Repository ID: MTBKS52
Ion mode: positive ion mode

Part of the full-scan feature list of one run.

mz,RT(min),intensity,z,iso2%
155.005,6.87,5.2e1,-,-
158.968,6.88,8.2e1,-,-
141.964,6.89,1.4e2,-,-
128.957,6.97,5.5e1,-,-
113.969,7.02,8.2e1,-,-
331.090,7.04,2.5e2,-,-
332.098,7.04,4.7e1,-,-
527.165,7.07,1.5e2,-,-
130.974,7.09,4.4e1,-,-
710.380,7.12,1.2e2,1,-
293.221,7.13,2.0e2,-,-
351.222,7.13,1.2e2,-,-
195.142,7.13,9.8e1,-,-
383.161,7.13,7.2e1,-,-
266.068,7.13,5.4e1,-,-
275.209,7.14,2.8e2,1,-
527.163,7.26,1.2e2,-,-
158.967,7.26,7.5e1,-,-
186.965,7.31,4.6e1,-,-
113.970,7.35,7.6e1,-,-
165.132,7.48,4.3e1,1,-
155.006,7.50,4.5e1,-,-
295.236,7.54,1.9e2,-,-
277.225,7.54,1.3e2,-,-
714.416,7.54,1.1e2,-,-
353.238,7.54,1.0e2,-,-
266.069,7.54,6.4e1,-,-
385.178,7.54,5.9e1,-,-
195.144,7.55,1.4e2,-,-
715.418,7.55,9.2e1,-,-
366.157,7.55,6.6e1,1,-
149.138,7.55,4.8e1,-,-
161.139,7.65,5.7e1,-,-
179.149,7.67,5.2e1,-,-
128.957,7.83,5.4e1,-,-
130.972,7.89,5.2e1,-,-
549.316,7.90,6.0e1,-,-
113.969,8.15,8.5e1,-,-
128.956,8.20,4.8e1,-,-
112.020,8.30,4.8e1,-,-
186.965,8.52,4.3e1,-,-
141.965,8.53,1.4e2,-,-
155.004,8.58,4.7e1,-,-
130.972,8.64,4.5e1,-,-
158.968,8.69,8.8e1,-,-
113.969,8.71,8.2e1,-,-
409.170,9.01,6.0e1,-,-
466.238,9.01,5.1e1,-,-
387.189,9.01,4.2e2,1,-
409.177,9.01,6.6e1,-,-
418.232,9.03,1.2e2,-,-
105.075,9.03,6.1e1,-,-
404.213,9.04,4.6e1,-,-
432.248,9.06,8.9e1,-,-
388.196,9.23,6.0e1,-,-
418.236,9.26,1.0e2,-,-
113.969,9.58,7.5e1,-,-
130.973,9.67,4.6e1,-,-
113.970,9.83,7.3e1,-,-
128.958,10.00,4.7e1,-,-
299.211,10.00,4.4e1,-,-
317.222,10.02,6.7e1,-,-
353.283,10.20,6.2e1,-,-
353.278,10.22,7.0e1,-,-
158.971,10.32,5.7e1,-,-
518.331,10.36,1.2e2,1,-
113.970,10.38,6.4e1,-,-
694.413,10.46,6.4e1,-,-
730.292,10.47,5.6e1,-,-
353.281,10.48,1.3e2,1,-
353.277,10.49,1.3e2,1,-
113.967,10.54,4.5e1,-,-
476.286,10.56,1.0e2,-,-
158.970,10.59,5.8e1,-,-
518.335,10.60,2.1e2,1,-
113.970,10.77,5.2e1,-,-
277.224,10.84,8.8e1,-,-
476.292,10.85,5.7e1,-,-
337.191,10.90,6.6e1,-,-
277.227,10.91,1.0e2,-,-
315.206,10.93,6.7e1,1,-
651.378,10.93,4.6e1,-,-
277.224,10.97,7.9e1,-,-
333.253,10.97,4.7e1,-,-
141.966,11.01,1.1e2,-,-
113.968,11.04,5.5e1,-,-
478.304,11.09,1.1e2,-,-
158.968,11.12,4.7e1,-,-
521.353,11.15,9.0e1,-,-
360.268,11.16,5.1e1,-,-
337.192,11.17,5.2e1,-,-
521.359,11.18,9.8e1,-,-
113.970,11.19,5.3e1,-,-
522.307,11.27,6.3e1,-,-
335.268,11.32,5.4e1,-,-
478.301,11.36,2.7e2,1,9
335.270,11.37,5.3e1,-,-
478.306,11.37,2.5e2,1,10
579.292,11.40,5.4e1,1,-
158.969,11.41,4.5e1,1,-
